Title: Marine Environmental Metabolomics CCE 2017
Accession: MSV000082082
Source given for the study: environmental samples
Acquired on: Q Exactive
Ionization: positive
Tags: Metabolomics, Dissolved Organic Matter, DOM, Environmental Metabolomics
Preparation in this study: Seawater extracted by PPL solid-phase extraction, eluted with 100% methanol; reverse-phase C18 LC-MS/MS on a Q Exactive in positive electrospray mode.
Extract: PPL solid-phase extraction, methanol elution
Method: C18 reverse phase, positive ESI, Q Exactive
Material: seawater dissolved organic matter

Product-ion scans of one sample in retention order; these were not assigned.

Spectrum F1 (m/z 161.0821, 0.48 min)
79.0293(130); 92.0494(117); 93.0448(639); 95.0604(198); 96.0445(285); 119.0604(250); 120.0557(999); 121.0636(282); 134.0713(210); 161.0824(977)

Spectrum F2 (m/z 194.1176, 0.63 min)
107.0491(15); 121.0886(32); 132.0733(15); 135.0441(229); 150.0915(27); 151.0754(40); 162.0914(14); 165.0912(26); 176.1069(31); 194.1178(999)

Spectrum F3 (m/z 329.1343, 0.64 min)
197.0922(54); 239.1027(40); 268.1052(64); 269.1131(37); 270.1211(32); 283.0920(83); 283.1281(121); 296.0999(56); 314.1105(73); 329.1343(999)

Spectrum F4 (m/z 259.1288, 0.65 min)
151.0866(13); 170.0811(14); 184.0843(136); 185.0920(33); 211.1080(13); 212.0792(36); 213.0871(81); 223.1080(48); 244.1054(245); 259.1285(999)

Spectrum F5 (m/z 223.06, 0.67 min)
87.0078(43); 103.0390(999); 133.0496(269); 145.0497(95); 161.0446(576); 205.0984(60); 205.1343(63); 223.0634(110)

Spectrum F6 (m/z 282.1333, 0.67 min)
149.0963(86); 151.0755(91); 160.0758(32); 178.0864(145); 191.1067(59); 194.1177(108); 224.0921(138); 236.1283(291); 240.1232(61); 282.1334(999)

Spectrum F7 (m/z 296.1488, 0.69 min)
88.0395(179); 151.0754(31); 178.0865(66); 191.1068(24); 194.1180(41); 218.1176(26); 236.1294(114); 238.1069(106); 278.1754(28); 296.1481(999)

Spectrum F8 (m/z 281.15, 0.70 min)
163.0865(17); 193.1343(9); 219.1496(17); 235.1081(14); 237.1243(17); 245.1289(177); 256.9406(17); 263.1035(45); 263.1389(216); 281.1503(999)

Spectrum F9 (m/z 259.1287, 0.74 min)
151.0873(13); 170.0810(8); 184.0844(139); 185.0928(38); 212.0794(38); 213.0874(84); 223.1087(50); 241.1180(14); 244.1053(224); 259.1286(999)

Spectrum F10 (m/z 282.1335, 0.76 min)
149.0967(88); 151.0756(77); 178.0866(152); 191.1073(79); 194.1174(110); 224.0914(107); 236.1283(299); 240.1235(72); 264.1240(30); 282.1336(999)

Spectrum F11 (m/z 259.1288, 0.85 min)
151.0867(12); 170.0813(12); 184.0843(129); 185.0921(31); 211.1078(11); 212.0792(32); 213.0871(72); 223.1079(44); 244.1054(223); 259.1287(999)

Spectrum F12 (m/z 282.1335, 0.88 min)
149.0962(74); 151.0753(72); 178.0863(147); 191.1061(47); 194.1179(101); 222.1128(37); 224.0920(142); 236.1282(259); 240.1228(65); 282.1336(999)

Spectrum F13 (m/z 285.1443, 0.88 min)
195.1129(19); 197.0921(161); 224.1158(68); 225.1236(70); 226.1315(45); 239.1026(106); 239.1390(66); 252.1105(113); 270.1208(180); 285.1443(999)

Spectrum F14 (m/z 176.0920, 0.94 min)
84.0446(999); 98.0601(51); 102.0551(94); 106.9920(53); 116.0707(791); 125.0026(145); 144.0657(507); 158.0813(115); 159.0654(117); 176.0918(89)

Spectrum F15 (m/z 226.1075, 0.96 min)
85.0286(160); 89.0598(274); 103.0754(487); 117.0548(116); 124.0395(440); 127.0392(261); 145.0496(159); 150.0916(251); 181.0525(193); 226.1077(999)

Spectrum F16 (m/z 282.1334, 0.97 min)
149.0964(73); 151.0755(81); 178.0863(148); 191.1064(65); 194.1176(107); 218.1180(30); 224.0919(139); 236.1283(276); 240.1229(56); 282.1336(999)

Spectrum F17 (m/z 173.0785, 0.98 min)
90.9034(54); 99.0033(56); 122.0193(328); 123.9455(48); 128.9508(92); 132.0038(80); 146.9617(82); 149.9406(159); 150.0144(485); 173.0786(999)

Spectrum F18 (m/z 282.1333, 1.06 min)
136.0619(36); 149.0961(87); 151.0755(79); 178.0861(137); 191.1067(56); 194.1176(100); 224.0920(110); 236.1283(284); 240.1231(60); 282.1337(999)

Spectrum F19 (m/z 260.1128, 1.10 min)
122.0600(163); 136.0760(148); 152.0706(501); 154.0864(247); 160.0975(214); 182.0813(403); 196.0966(428); 200.0925(224); 214.1073(999); 224.0917(349)

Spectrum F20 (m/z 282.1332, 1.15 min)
136.0618(70); 149.0961(81); 151.0755(92); 178.0864(134); 191.1061(48); 194.1174(114); 224.0922(137); 236.1283(285); 240.1227(47); 282.1338(999)

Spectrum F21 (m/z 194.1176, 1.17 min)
107.0491(18); 108.0807(16); 135.0441(242); 142.9785(18); 150.0915(46); 151.0755(104); 165.0910(55); 170.9732(25); 176.1066(28); 194.1178(999)

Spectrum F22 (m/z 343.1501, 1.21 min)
237.0873(32); 253.1185(34); 255.0980(67); 282.1206(82); 283.1288(63); 297.1077(113); 297.1442(115); 310.1159(89); 328.1270(74); 343.1508(999)

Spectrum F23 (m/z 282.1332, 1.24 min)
149.0964(83); 151.0758(83); 178.0865(124); 191.1069(39); 194.1180(73); 224.0921(118); 236.1282(240); 240.1225(55); 264.1238(37); 282.1340(999)

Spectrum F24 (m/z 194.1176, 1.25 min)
106.0651(17); 107.0490(18); 108.0809(21); 135.0441(176); 150.0915(64); 151.0755(134); 165.0912(87); 170.9730(21); 176.1069(17); 194.1177(999)

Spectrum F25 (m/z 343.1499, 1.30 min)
253.1185(20); 255.0981(67); 282.1208(62); 283.1291(53); 297.1071(124); 297.1446(125); 310.1142(67); 325.1427(20); 328.1270(64); 343.1514(999)

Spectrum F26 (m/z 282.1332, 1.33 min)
149.0966(135); 151.0757(92); 160.0757(45); 178.0865(135); 191.1068(58); 194.1173(92); 224.0914(102); 236.1281(240); 264.0878(51); 282.1341(999)

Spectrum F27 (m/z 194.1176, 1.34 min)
106.0653(33); 108.0808(46); 122.0964(34); 135.0441(165); 150.0915(116); 151.0755(95); 165.0912(55); 166.1226(27); 176.1068(33); 194.1177(999)

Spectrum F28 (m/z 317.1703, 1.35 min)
186.1001(104); 230.0900(85); 245.1133(999); 317.1750(144)

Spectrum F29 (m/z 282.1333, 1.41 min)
149.0964(80); 151.0752(56); 178.0866(105); 191.1068(50); 194.1175(106); 224.0920(137); 236.1282(268); 240.1229(65); 264.1216(56); 282.1339(999)

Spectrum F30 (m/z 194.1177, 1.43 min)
106.0652(43); 107.0492(21); 108.0809(51); 122.0966(41); 133.0650(24); 135.0442(212); 150.0916(137); 166.1226(23); 176.1071(35); 194.1179(999)

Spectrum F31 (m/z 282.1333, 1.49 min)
149.0963(86); 151.0757(102); 178.0865(158); 191.1068(46); 194.1178(111); 224.0924(127); 236.1284(303); 240.1230(67); 264.1229(34); 282.1339(999)

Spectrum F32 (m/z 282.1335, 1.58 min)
149.0963(79); 151.0757(89); 160.0761(35); 178.0866(159); 191.1067(63); 194.1180(105); 224.0922(129); 236.1284(280); 240.1232(60); 282.1338(999)

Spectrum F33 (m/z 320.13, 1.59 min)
233.0921(96); 247.1070(102); 251.1028(122); 258.1122(80); 267.1150(112); 274.1007(225); 276.1022(83); 281.1137(103); 290.1180(252); 297.1297(999)

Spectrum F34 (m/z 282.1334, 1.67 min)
149.0963(90); 151.0755(86); 160.0758(41); 178.0865(141); 191.1068(58); 194.1177(109); 224.0921(129); 236.1284(303); 240.1234(60); 282.1337(999)

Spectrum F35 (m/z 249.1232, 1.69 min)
127.0757(50); 144.0808(46); 158.0968(101); 172.0999(75); 187.1233(346); 202.0860(74); 213.1028(52); 231.0761(36); 231.1138(203); 249.1239(999)

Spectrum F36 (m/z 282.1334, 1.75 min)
149.0963(84); 151.0756(92); 160.0759(35); 178.0866(146); 191.1068(58); 194.1178(101); 224.0921(143); 236.1284(296); 240.1234(67); 282.1337(999)

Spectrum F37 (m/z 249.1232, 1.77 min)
127.0753(33); 144.0809(59); 158.0966(88); 172.0998(90); 187.1232(365); 202.0865(80); 213.1030(44); 231.0795(29); 231.1136(171); 249.1237(999)

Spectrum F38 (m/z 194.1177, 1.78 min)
107.0490(17); 121.0886(25); 135.0442(273); 147.1169(18); 148.1119(20); 166.0864(23); 170.9735(12); 176.0706(15); 176.1069(29); 194.1178(999)

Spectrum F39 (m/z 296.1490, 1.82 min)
88.0395(217); 176.1070(25); 178.0857(58); 194.1179(43); 236.1288(130); 238.1077(113); 254.1397(34); 278.1009(41); 278.1407(34); 296.1492(999)

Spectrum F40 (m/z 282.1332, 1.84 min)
149.0963(82); 151.0755(90); 160.0758(37); 178.0864(161); 191.1067(58); 194.1177(115); 224.0920(134); 236.1283(305); 240.1231(59); 282.1335(999)

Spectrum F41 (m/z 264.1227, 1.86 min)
160.1123(23); 196.0973(65); 200.1067(18); 204.1026(11); 218.1170(48); 222.1123(10); 236.1286(23); 246.1118(143); 246.1511(17); 264.1234(999)

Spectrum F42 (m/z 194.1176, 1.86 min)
107.0491(26); 121.0887(11); 135.0442(359); 147.1168(24); 148.1118(13); 166.0862(31); 170.9735(19); 176.0705(25); 176.1070(47); 194.1177(999)

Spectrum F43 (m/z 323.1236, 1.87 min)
216.1023(47); 233.1284(51); 261.1234(98); 277.1180(149); 287.1007(85); 305.0744(51); 305.1125(288); 305.1479(83); 306.0974(54); 323.1237(999)

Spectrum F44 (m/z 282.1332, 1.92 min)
149.0962(92); 151.0754(91); 160.0758(38); 178.0863(160); 191.1066(60); 194.1176(118); 224.0919(154); 236.1282(317); 240.1230(62); 282.1333(999)

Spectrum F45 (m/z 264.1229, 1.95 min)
160.1118(28); 196.0967(37); 202.1223(16); 218.1174(49); 222.1129(17); 228.1026(19); 236.1288(13); 246.1122(145); 246.1484(23); 264.1233(999)

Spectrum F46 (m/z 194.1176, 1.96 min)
91.0544(19); 107.0493(22); 135.0442(383); 147.1170(52); 148.1121(32); 166.0864(52); 170.9731(13); 176.0707(22); 176.1070(67); 194.1178(999)

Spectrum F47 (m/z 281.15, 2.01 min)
136.0620(18); 136.0758(61); 162.0412(19); 221.0939(35); 235.1075(18); 245.1286(240); 263.1033(54); 263.1392(222); 264.1231(17); 281.1498(999)

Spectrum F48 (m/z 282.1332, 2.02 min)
149.0962(98); 151.0755(100); 178.0864(145); 191.1067(68); 194.1176(115); 222.1127(30); 224.0919(156); 236.1282(293); 240.1231(60); 282.1333(999)

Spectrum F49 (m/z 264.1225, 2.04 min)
150.1280(15); 160.1123(32); 190.0870(16); 203.0937(14); 218.1176(66); 220.1341(21); 228.1029(15); 246.1122(161); 246.1492(26); 264.1233(999)

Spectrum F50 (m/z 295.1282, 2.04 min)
138.0915(48); 231.1125(54); 233.1288(51); 249.1216(54); 259.1089(65); 277.0814(54); 277.1180(308); 277.1529(66); 278.1030(63); 295.1288(999)

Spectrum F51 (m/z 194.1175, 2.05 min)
107.0490(21); 135.0442(360); 147.1170(47); 148.0754(19); 148.1120(32); 162.0555(18); 166.0865(24); 176.0707(42); 176.1070(126); 194.1179(999)

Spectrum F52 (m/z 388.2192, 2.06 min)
83.0605(298); 84.0445(798); 86.0966(478); 128.0819(448); 129.0659(778); 132.1020(362); 211.1191(383); 239.1137(372); 240.0982(999); 370.2096(756)

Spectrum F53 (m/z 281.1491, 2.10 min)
136.0617(30); 162.0413(31); 207.1145(16); 235.1070(17); 245.1287(245); 263.1027(45); 263.1387(212); 264.0847(16); 264.1234(16); 281.1492(999)

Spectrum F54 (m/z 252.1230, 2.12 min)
152.0705(33); 178.0863(159); 188.1069(35); 192.1019(59); 206.0812(71); 206.1166(43); 234.0789(63); 234.1127(999); 234.1510(31); 252.1237(519)

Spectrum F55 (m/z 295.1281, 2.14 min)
231.1130(56); 232.0973(45); 233.1297(71); 249.1242(45); 250.1080(45); 259.1074(94); 277.0821(66); 277.1180(341); 277.1529(52); 295.1291(999)

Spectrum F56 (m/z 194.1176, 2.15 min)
107.0491(29); 124.0505(24); 135.0441(418); 148.0752(16); 148.1118(36); 149.0595(14); 166.0865(20); 176.0710(22); 176.1071(141); 194.1173(999)

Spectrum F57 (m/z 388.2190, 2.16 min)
83.0605(351); 84.0446(853); 86.0966(454); 128.0819(505); 129.0659(907); 132.1020(415); 211.1192(400); 239.1141(479); 240.0981(999); 370.2092(781)

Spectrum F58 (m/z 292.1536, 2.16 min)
96.0808(57); 110.0965(40); 119.0857(15); 228.1386(26); 246.1133(13); 246.1491(15); 256.1335(20); 274.1107(26); 274.1440(182); 292.1546(999)

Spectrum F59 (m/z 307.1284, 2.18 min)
88.0758(39); 122.0714(35); 243.1114(37); 245.1285(66); 261.1217(48); 263.1389(38); 289.1181(192); 289.1536(49); 290.1027(38); 307.1296(999)

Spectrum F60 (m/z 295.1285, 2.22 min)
189.0908(46); 231.1153(93); 233.1304(71); 249.1228(96); 259.1102(62); 263.1025(48); 277.0795(55); 277.1181(364); 277.1507(47); 295.1290(999)
